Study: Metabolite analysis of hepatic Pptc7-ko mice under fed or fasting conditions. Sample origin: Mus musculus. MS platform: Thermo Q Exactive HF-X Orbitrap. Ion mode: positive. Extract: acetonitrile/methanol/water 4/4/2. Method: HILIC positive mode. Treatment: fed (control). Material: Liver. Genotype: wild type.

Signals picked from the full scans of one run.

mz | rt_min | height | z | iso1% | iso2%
666.4630 | 6.09 | 4.4e5 | - | - | -
446.2535 | 6.09 | 2.8e5 | - | - | -
680.4800 | 6.10 | 2.4e6 | 1 | 42 | -
752.5598 | 6.10 | 2.8e5 | - | - | -
776.5571 | 6.10 | 2.4e5 | - | - | -
79.9903 | 6.14 | 6.8e5 | - | - | -
86.0970 | 6.15 | 1.4e6 | - | - | -
139.9147 | 6.15 | 1.2e6 | - | - | -
463.2703 | 6.15 | 3.5e5 | - | - | -
161.1284 | 6.16 | 3.4e5 | - | - | -
499.2916 | 6.16 | 3.2e5 | - | - | -
104.0710 | 6.18 | 2.3e5 | - | - | -
104.9927 | 6.20 | 2.3e6 | - | - | -
174.1852 | 6.22 | 2.8e6 | 1 | 11 | -
360.3471 | 6.22 | 5.0e5 | - | - | -
534.3287 | 6.22 | 4.9e5 | - | - | -
554.2550 | 6.22 | 2.4e5 | - | - | -
748.5272 | 6.23 | 6.4e5 | 1 | 50 | -
86.0970 | 6.25 | 1.4e6 | - | - | -
184.0638 | 6.25 | 5.3e5 | - | - | -
86.0970 | 6.29 | 1.4e6 | - | - | -
90.0555 | 6.29 | 2.3e5 | - | - | -
71.0610 | 6.30 | 6.8e5 | - | - | -
347.3347 | 6.31 | 1.3e6 | 1 | 13 | -
104.9927 | 6.32 | 2.5e6 | - | - | -
138.1026 | 6.32 | 4.7e5 | - | - | -
177.1386 | 6.40 | 6.5e5 | - | - | -
725.5314 | 6.40 | 3.8e5 | - | - | -
171.1491 | 6.41 | 1.7e6 | - | - | -
194.1540 | 6.41 | 8.2e5 | - | - | -
307.1473 | 6.41 | 7.6e5 | - | - | -
448.4146 | 6.41 | 2.2e5 | - | - | -
136.0618 | 6.43 | 1.9e6 | - | - | -
614.4836 | 6.43 | 2.4e5 | - | - | -
86.0970 | 6.44 | 1.6e6 | - | - | -
130.1591 | 6.44 | 1.5e6 | - | - | -
107.9671 | 6.44 | 1.2e6 | - | - | -
142.1227 | 6.44 | 4.2e5 | - | - | -
496.4205 | 6.44 | 2.3e5 | - | - | -
332.3157 | 6.45 | 1.8e6 | - | - | -
104.1074 | 6.45 | 1.5e6 | - | - | -
123.0554 | 6.45 | 1.4e6 | - | - | -
724.5278 | 6.45 | 7.9e5 | - | - | -
390.3574 | 6.45 | 4.9e5 | 1 | 28 | -
432.3835 | 6.45 | 3.6e5 | - | - | -
201.9922 | 6.46 | 6.3e5 | - | - | -
750.5439 | 6.46 | 3.2e5 | - | - | -
167.1292 | 6.46 | 2.2e5 | - | - | -
202.3657 | 6.47 | 5.9e5 | - | - | -
102.0917 | 6.48 | 1.6e6 | - | - | -
130.1591 | 6.48 | 1.5e6 | - | - | -
166.0975 | 6.48 | 3.3e5 | - | - | -
333.3191 | 6.49 | 3.8e5 | - | - | -
812.5191 | 6.50 | 1.2e6 | 1 | 56 | -
810.5038 | 6.50 | 3.2e5 | - | - | -
814.5348 | 6.51 | 9.2e5 | 1 | 54 | -
512.5036 | 6.51 | 2.3e5 | - | - | -
202.8853 | 6.52 | 2.6e5 | - | - | -
201.4786 | 6.52 | 2.6e5 | - | - | -
245.1859 | 6.52 | 2.4e5 | - | - | -
86.0970 | 6.53 | 1.6e6 | - | - | -
132.0478 | 6.53 | 1.4e6 | - | - | -
123.9409 | 6.53 | 1.0e6 | - | - | -
261.1630 | 6.55 | 2.3e6 | 1 | 14 | -
788.5191 | 6.56 | 2.0e6 | 1 | 48 | -
345.2204 | 6.56 | 3.2e5 | - | - | -
172.0790 | 6.58 | 3.0e6 | 1 | 9 | 5
188.1644 | 6.58 | 2.0e6 | 1 | 12 | -
218.1386 | 6.58 | 1.5e6 | - | - | -
114.0665 | 6.58 | 1.4e6 | - | - | -
289.2566 | 6.58 | 4.3e5 | - | - | -
166.0719 | 6.58 | 4.0e5 | - | - | -
86.0970 | 6.59 | 1.7e6 | - | - | -
316.2845 | 6.59 | 2.8e5 | - | - | -
284.0988 | 6.61 | 4.8e5 | - | - | -
625.5172 | 6.61 | 2.6e5 | - | - | -
824.4611 | 6.64 | 2.4e5 | - | - | -
770.5622 | 6.65 | 2.1e6 | 1 | 24 | -
763.5087 | 6.65 | 1.9e6 | - | - | -
623.5029 | 6.65 | 1.2e6 | 1 | 41 | -
803.4805 | 6.65 | 5.2e5 | - | - | -
234.1523 | 6.65 | 2.5e5 | - | - | -
162.1488 | 6.66 | 6.8e5 | - | - | -
808.4878 | 6.66 | 6.5e5 | 1 | 55 | -
100.0510 | 6.67 | 3.0e5 | - | - | -
802.4775 | 6.70 | 9.4e5 | - | - | -
199.0013 | 6.70 | 4.4e5 | - | - | -
752.5212 | 6.70 | 2.5e5 | - | - | -
202.2164 | 6.71 | 6.4e5 | - | - | -
778.4772 | 6.71 | 3.0e5 | 1 | 51 | -
304.2844 | 6.71 | 2.4e5 | - | - | -
760.4922 | 6.72 | 6.1e5 | 1 | 48 | -
599.5034 | 6.72 | 6.1e5 | 1 | 44 | -
784.4927 | 6.72 | 5.0e5 | 1 | 48 | -
750.5093 | 6.72 | 3.3e5 | 1 | 50 | -
434.3993 | 6.72 | 2.3e5 | - | - | -
112.0872 | 6.74 | 1.1e6 | - | - | -
736.4903 | 6.74 | 3.5e5 | 1 | 52 | -
313.1037 | 6.76 | 4.4e5 | - | - | -
258.1085 | 6.76 | 2.3e5 | - | - | -
136.0618 | 6.77 | 1.9e6 | - | - | -
111.0920 | 6.77 | 1.5e6 | - | - | -
192.9445 | 6.77 | 2.6e5 | - | - | -
120.9664 | 6.78 | 7.4e5 | - | - | -
702.4130 | 6.80 | 5.4e5 | - | - | -
148.0249 | 6.80 | 3.4e5 | - | - | -
180.0325 | 6.80 | 2.3e5 | - | - | -
107.9672 | 6.81 | 1.5e6 | - | - | -
330.3364 | 6.81 | 5.0e5 | - | - | -
205.9437 | 6.81 | 2.4e5 | - | - | -
601.5182 | 6.82 | 2.9e5 | - | - | -
332.3309 | 6.83 | 2.2e6 | 1 | 26 | -
83.0610 | 6.83 | 2.0e6 | - | - | -
721.5068 | 6.83 | 1.3e6 | - | - | -
265.1004 | 6.83 | 7.5e5 | - | - | -
234.0770 | 6.83 | 3.2e5 | - | - | -
867.5419 | 6.83 | 3.0e5 | - | - | -
360.3621 | 6.83 | 3.0e5 | - | - | -
242.2842 | 6.83 | 2.3e5 | - | - | -
316.2229 | 6.84 | 7.7e5 | - | - | -
270.3154 | 6.84 | 3.5e5 | - | - | -
603.5339 | 6.84 | 3.1e5 | - | - | -
200.9967 | 6.84 | 2.6e5 | - | - | -
189.9699 | 6.84 | 2.4e5 | - | - | -
212.0951 | 6.85 | 8.4e5 | - | - | -
304.2997 | 6.87 | 3.1e6 | 1 | 23 | -
722.5093 | 6.87 | 6.6e5 | - | - | -
836.5469 | 6.87 | 3.4e5 | - | - | -
714.5064 | 6.88 | 1.5e6 | 1 | 42 | -
701.4094 | 6.88 | 1.2e6 | - | - | -
334.2949 | 6.88 | 9.3e5 | 1 | 20 | -
865.5281 | 6.88 | 7.0e5 | - | - | -
454.2925 | 6.88 | 6.0e5 | - | - | -
892.6941 | 6.88 | 4.7e5 | 1 | 70 | -
473.2646 | 6.88 | 2.8e5 | - | - | -
891.5418 | 6.88 | 2.4e5 | - | - | -
575.5036 | 6.89 | 5.5e5 | 1 | 47 | -
272.2946 | 6.89 | 4.5e5 | - | - | -
102.1281 | 6.90 | 7.7e5 | - | - | -
314.2882 | 6.90 | 2.7e5 | - | - | -
104.1074 | 6.91 | 1.8e6 | - | - | -
303.3087 | 6.92 | 2.3e5 | - | - | -
156.0808 | 6.93 | 2.3e5 | - | - | -
356.2793 | 6.94 | 3.2e5 | - | - | -
130.1591 | 6.95 | 1.7e6 | - | - | -
244.2635 | 6.95 | 1.5e6 | - | - | -
480.2778 | 6.95 | 1.3e6 | 1 | 30 | -
138.0550 | 6.95 | 1.2e6 | - | - | -
111.0920 | 6.95 | 1.1e6 | - | - | -
913.5291 | 6.95 | 9.6e5 | 1 | 54 | -
231.1702 | 6.95 | 4.5e5 | - | - | -
482.3241 | 6.95 | 4.0e5 | - | - | -
690.5072 | 6.95 | 3.3e5 | - | - | -
238.1436 | 6.95 | 3.0e5 | - | - | -
917.5574 | 6.95 | 2.6e5 | - | - | -
261.1631 | 6.96 | 2.2e6 | 1 | 14 | -
83.0609 | 6.96 | 1.9e6 | - | - | -
158.1539 | 6.96 | 1.3e6 | 1 | 12 | -
313.2846 | 6.96 | 1.3e6 | - | - | -
186.9953 | 6.96 | 1.1e6 | - | - | -
139.1311 | 6.96 | 5.5e5 | - | - | -
866.5328 | 6.96 | 4.1e5 | - | - | -
102.0343 | 6.96 | 3.9e5 | - | - | -
222.0549 | 6.96 | 3.7e5 | - | - | -
144.1383 | 6.96 | 3.6e5 | - | - | -
170.0924 | 6.96 | 3.2e5 | - | - | -
329.2797 | 6.96 | 2.5e5 | - | - | -
478.2927 | 6.96 | 2.2e5 | - | - | -
104.1074 | 6.97 | 2.1e6 | - | - | -
115.1232 | 6.97 | 1.2e6 | - | - | -
124.1122 | 6.97 | 5.0e5 | - | - | -
371.3264 | 6.97 | 4.6e5 | - | - | -
91.0547 | 6.97 | 3.9e5 | - | - | -
305.1891 | 6.97 | 3.8e5 | - | - | -
268.9984 | 6.97 | 3.8e5 | - | - | -
208.0825 | 6.97 | 3.2e5 | - | - | -
169.1335 | 6.97 | 2.6e5 | - | - | -
86.0970 | 6.98 | 2.4e6 | - | - | -
130.0863 | 6.98 | 9.0e5 | - | - | -
239.1059 | 6.98 | 2.8e5 | - | - | -
140.0018 | 6.98 | 2.6e5 | - | - | -
307.0437 | 6.99 | 1.4e6 | 1 | 12 | -
196.1808 | 6.99 | 9.4e5 | - | - | -
111.5195 | 6.99 | 3.7e5 | - | - | -
113.1076 | 6.99 | 3.5e5 | - | - | -
123.1170 | 6.99 | 3.1e5 | - | - | -
214.2529 | 6.99 | 3.1e5 | - | - | -
837.5466 | 6.99 | 2.3e5 | - | - | -
108.0811 | 6.99 | 2.3e5 | - | - | -
102.1281 | 7.00 | 1.7e6 | - | - | -
148.0426 | 7.00 | 1.4e6 | - | - | -
125.1075 | 7.00 | 1.1e6 | - | - | -
343.2954 | 7.00 | 9.6e5 | - | - | -
267.1160 | 7.00 | 9.3e5 | 1 | 12 | -
889.5280 | 7.00 | 6.2e5 | - | - | -
526.2927 | 7.00 | 5.9e5 | - | - | -
805.0507 | 7.00 | 4.9e5 | 1 | 82 | -
332.0963 | 7.00 | 4.8e5 | - | - | -
941.5586 | 7.00 | 3.6e5 | - | - | -
138.0429 | 7.00 | 3.0e5 | - | - | -
139.1230 | 7.00 | 2.8e5 | - | - | -
793.0538 | 7.00 | 2.7e5 | - | - | -
931.5270 | 7.00 | 2.5e5 | - | - | -
881.5054 | 7.00 | 2.4e5 | - | - | -
210.1601 | 7.00 | 2.4e5 | - | - | -
727.4657 | 7.00 | 2.3e5 | - | - | -
256.2997 | 7.01 | 1.4e6 | 1 | 18 | -
872.5568 | 7.01 | 7.2e5 | 1 | 47 | -
651.5342 | 7.01 | 4.2e5 | - | - | -
332.2794 | 7.01 | 4.1e5 | - | - | -
502.2929 | 7.01 | 4.1e5 | - | - | -
245.2669 | 7.01 | 3.8e5 | - | - | -
360.0753 | 7.01 | 3.2e5 | - | - | -
258.1699 | 7.01 | 2.7e5 | - | - | -
210.0981 | 7.01 | 2.3e5 | - | - | -
476.3006 | 7.02 | 1.4e6 | 1 | 39 | -
909.5447 | 7.02 | 1.4e6 | 1 | 78 | -
174.1488 | 7.02 | 8.3e5 | - | - | -
138.0559 | 7.02 | 8.2e5 | - | - | -
884.5460 | 7.02 | 5.8e5 | 1 | 80 | -
816.5486 | 7.02 | 5.2e5 | - | - | -
870.5417 | 7.02 | 4.0e5 | - | - | -
871.5438 | 7.02 | 3.7e5 | - | - | -
178.0722 | 7.02 | 3.2e5 | - | - | -
818.0586 | 7.02 | 3.2e5 | - | - | -
391.3315 | 7.02 | 2.9e5 | - | - | -
462.3939 | 7.02 | 2.3e5 | - | - | -
844.5254 | 7.03 | 2.7e6 | 1 | 54 | -
221.1318 | 7.03 | 1.9e6 | 1 | 14 | -
860.6169 | 7.03 | 1.5e6 | - | - | -
852.5499 | 7.03 | 8.5e5 | - | - | -
826.5339 | 7.03 | 7.0e5 | - | - | -
563.2653 | 7.03 | 5.1e5 | - | - | -
887.5632 | 7.04 | 1.9e6 | 1 | 65 | 23
862.6309 | 7.04 | 1.9e6 | 1 | 43 | 21
848.6139 | 7.04 | 1.0e6 | - | - | -
848.5540 | 7.04 | 9.1e5 | - | - | -
625.5194 | 7.04 | 7.3e5 | - | - | -
192.1382 | 7.04 | 6.2e5 | - | - | -
790.5731 | 7.04 | 5.9e5 | - | - | -
306.2638 | 7.04 | 3.9e5 | - | - | -
218.9433 | 7.04 | 3.7e5 | - | - | -
842.5645 | 7.04 | 3.6e5 | - | - | -
132.0478 | 7.05 | 2.4e6 | - | - | -
825.6177 | 7.05 | 7.7e5 | - | - | -
818.6055 | 7.05 | 5.3e5 | - | - | -
817.5547 | 7.05 | 4.2e5 | - | - | -
838.6297 | 7.06 | 1.9e6 | 1 | 47 | -
904.5888 | 7.06 | 1.6e6 | 1 | 49 | -
820.5233 | 7.06 | 1.6e6 | - | - | -
794.6052 | 7.06 | 1.3e6 | 1 | 47 | -
284.9723 | 7.06 | 3.6e5 | - | - | -
819.0669 | 7.06 | 3.5e5 | - | - | -
94.0456 | 7.06 | 2.5e5 | - | - | -
794.5668 | 7.07 | 1.6e6 | - | - | -
822.5948 | 7.07 | 8.9e5 | - | - | -
846.5352 | 7.07 | 7.2e5 | - | - | -
792.5894 | 7.07 | 6.7e5 | - | - | -
878.5699 | 7.07 | 5.8e5 | - | - | -
240.1018 | 7.07 | 4.7e5 | - | - | -
820.6213 | 7.07 | 3.9e5 | - | - | -
767.5766 | 7.08 | 5.5e5 | - | - | -
101.1077 | 7.08 | 4.4e5 | - | - | -
861.6207 | 7.09 | 8.4e5 | - | - | -
849.6173 | 7.09 | 6.5e5 | - | - | -
860.5413 | 7.09 | 3.8e5 | - | - | -
770.6023 | 7.09 | 3.3e5 | - | - | -
599.5035 | 7.10 | 2.0e6 | 1 | 52 | -
818.5676 | 7.10 | 1.4e6 | 1 | 50 | -
824.6172 | 7.10 | 1.3e6 | - | - | -
816.6308 | 7.10 | 5.4e5 | - | - | -
876.5568 | 7.10 | 4.4e5 | - | - | -
766.5733 | 7.11 | 6.3e5 | - | - | -
793.5926 | 7.11 | 3.8e5 | - | - | -
769.5924 | 7.12 | 5.4e5 | - | - | -
791.6230 | 7.13 | 2.7e5 | - | - | -
802.5358 | 7.14 | 2.3e6 | 1 | 50 | -
792.5530 | 7.14 | 2.1e6 | 1 | 66 | -
797.5884 | 7.14 | 1.9e6 | 1 | 64 | -
601.5170 | 7.14 | 8.8e5 | - | - | -
795.5706 | 7.14 | 7.4e5 | - | - | -
363.3004 | 7.14 | 5.7e5 | - | - | -
768.5888 | 7.15 | 1.1e6 | - | - | -
821.5282 | 7.15 | 9.9e5 | 1 | 84 | -
769.5571 | 7.15 | 8.5e5 | - | - | -
796.6207 | 7.15 | 3.6e5 | - | - | -
745.5915 | 7.15 | 3.4e5 | - | - | -
763.5941 | 7.16 | 2.6e6 | - | - | -
770.5693 | 7.16 | 2.5e6 | 1 | 46 | -
132.0478 | 7.16 | 2.5e6 | - | - | -
800.6170 | 7.16 | 2.0e6 | 1 | 51 | -
603.5325 | 7.16 | 4.4e5 | - | - | -
81.0453 | 7.16 | 3.8e5 | - | - | -
742.5379 | 7.16 | 2.9e5 | - | - | -
104.0710 | 7.16 | 2.2e5 | - | - | -
184.0732 | 7.17 | 1.9e6 | - | - | -
88.1126 | 7.17 | 1.1e6 | - | - | -
824.5533 | 7.17 | 1.0e6 | - | - | -
763.7055 | 7.17 | 6.8e5 | - | - | -
270.0913 | 7.17 | 6.4e5 | - | - | -
753.4812 | 7.17 | 6.4e5 | - | - | -
575.5032 | 7.18 | 1.3e6 | 1 | 57 | -
157.1335 | 7.18 | 4.3e5 | - | - | -
138.0428 | 7.18 | 3.0e5 | - | - | -
88.0761 | 7.19 | 1.7e6 | - | - | -
138.0491 | 7.19 | 9.3e5 | - | - | -
862.5527 | 7.19 | 6.7e5 | - | - | -
764.5956 | 7.19 | 4.9e5 | - | - | -
794.5067 | 7.19 | 4.2e5 | - | - | -
202.2165 | 7.19 | 2.8e5 | - | - | -
746.6056 | 7.20 | 1.0e6 | 1 | 47 | -
770.0619 | 7.20 | 7.4e5 | - | - | -
720.5529 | 7.20 | 6.5e5 | 1 | 39 | -
836.5464 | 7.20 | 6.4e5 | 1 | 50 | -
825.5599 | 7.20 | 5.2e5 | - | - | -
770.5080 | 7.20 | 4.9e5 | - | - | -
718.5380 | 7.20 | 4.0e5 | - | - | -
276.1917 | 7.20 | 3.9e5 | - | - | -
333.3344 | 7.20 | 3.0e5 | - | - | -
112.1124 | 7.20 | 2.2e5 | - | - | -
781.0527 | 7.21 | 1.1e6 | 1 | 74 | -
680.4795 | 7.21 | 9.5e5 | 1 | 33 | -
415.2109 | 7.21 | 7.4e5 | - | - | -
332.0962 | 7.21 | 5.0e5 | - | - | -
805.0505 | 7.21 | 4.6e5 | 1 | 67 | -
767.5400 | 7.21 | 4.0e5 | - | - | -
774.5625 | 7.21 | 3.7e5 | - | - | -
795.0680 | 7.21 | 3.6e5 | 1 | 61 | -
289.2121 | 7.21 | 2.5e5 | - | - | -
188.1644 | 7.21 | 2.3e5 | - | - | -
188.0562 | 7.22 | 1.5e6 | - | - | -
706.5366 | 7.22 | 1.4e6 | 1 | 42 | -
307.0436 | 7.22 | 1.1e6 | - | - | -
752.5247 | 7.22 | 7.1e5 | 1 | 42 | -
305.3030 | 7.22 | 3.7e5 | - | - | -
881.5018 | 7.22 | 3.6e5 | 1 | 73 | -
720.5899 | 7.22 | 3.5e5 | - | - | -
728.5216 | 7.22 | 3.3e5 | - | - | -
650.4382 | 7.22 | 2.5e5 | - | - | -
839.5146 | 7.22 | 2.4e5 | - | - | -
865.5277 | 7.23 | 2.1e6 | 1 | 56 | -
230.1862 | 7.23 | 1.0e6 | - | - | -
162.1488 | 7.23 | 8.5e5 | - | - | -
131.0815 | 7.23 | 6.6e5 | - | - | -
686.4396 | 7.23 | 5.4e5 | 1 | 27 | -
262.1913 | 7.23 | 5.4e5 | - | - | -
158.1175 | 7.23 | 4.5e5 | - | - | -
343.2953 | 7.23 | 4.0e5 | - | - | -
794.0615 | 7.23 | 3.7e5 | - | - | -
526.2928 | 7.23 | 3.5e5 | - | - | -
793.0532 | 7.23 | 3.4e5 | - | - | -
117.1106 | 7.23 | 3.2e5 | - | - | -
128.1435 | 7.23 | 3.2e5 | - | - | -
478.2931 | 7.23 | 3.0e5 | - | - | -
917.5575 | 7.23 | 2.8e5 | - | - | -
139.1311 | 7.23 | 2.8e5 | - | - | -
90.0555 | 7.23 | 2.6e5 | - | - | -
286.3103 | 7.23 | 2.6e5 | - | - | -
138.1026 | 7.23 | 2.5e5 | - | - | -
170.0924 | 7.23 | 2.4e5 | - | - | -
817.5554 | 7.23 | 2.4e5 | - | - | -
158.1539 | 7.24 | 2.8e6 | 1 | 11 | -
111.0920 | 7.24 | 1.3e6 | - | - | -
156.1019 | 7.24 | 1.2e6 | - | - | -
146.9803 | 7.24 | 7.3e5 | - | - | -
313.2847 | 7.24 | 3.8e5 | - | - | -
98.0717 | 7.24 | 3.8e5 | - | - | -
480.3087 | 7.24 | 3.0e5 | - | - | -
184.1445 | 7.24 | 2.9e5 | - | - | -
166.1339 | 7.24 | 2.8e5 | - | - | -
101.1077 | 7.24 | 2.6e5 | - | - | -
180.1053 | 7.24 | 2.5e5 | - | - | -
362.3262 | 7.24 | 2.5e5 | - | - | -
346.3314 | 7.24 | 2.4e5 | - | - | -
360.2011 | 7.24 | 2.3e5 | - | - | -
362.7588 | 7.24 | 2.2e5 | - | - | -
186.1852 | 7.25 | 2.5e6 | 1 | 14 | -
130.1227 | 7.25 | 1.7e6 | - | - | -
114.0916 | 7.25 | 4.6e5 | - | - | -
148.1120 | 7.25 | 4.1e5 | - | - | -
234.1522 | 7.25 | 2.7e5 | - | - | -
231.2512 | 7.25 | 2.7e5 | - | - | -
275.2773 | 7.25 | 2.6e5 | - | - | -
218.2115 | 7.25 | 2.6e5 | - | - | -
191.1251 | 7.25 | 2.4e5 | - | - | -
165.1135 | 7.25 | 2.4e5 | - | - | -
227.1754 | 7.25 | 2.2e5 | - | - | -
441.3321 | 7.26 | 2.6e6 | 1 | 23 | -
130.0863 | 7.26 | 2.3e6 | 1 | 7 | -
454.2926 | 7.26 | 9.7e5 | - | - | -
889.5275 | 7.26 | 6.2e5 | 1 | 59 | -
893.5591 | 7.26 | 6.0e5 | 1 | 36 | -
188.1103 | 7.26 | 5.8e5 | - | - | -
482.3241 | 7.26 | 4.3e5 | 1 | 37 | -
334.2948 | 7.26 | 3.8e5 | - | - | -
764.5364 | 7.26 | 3.2e5 | - | - | -
255.2191 | 7.26 | 3.2e5 | - | - | -
176.1281 | 7.26 | 2.9e5 | - | - | -
85.0766 | 7.26 | 2.9e5 | - | - | -
169.1335 | 7.26 | 2.5e5 | - | - | -
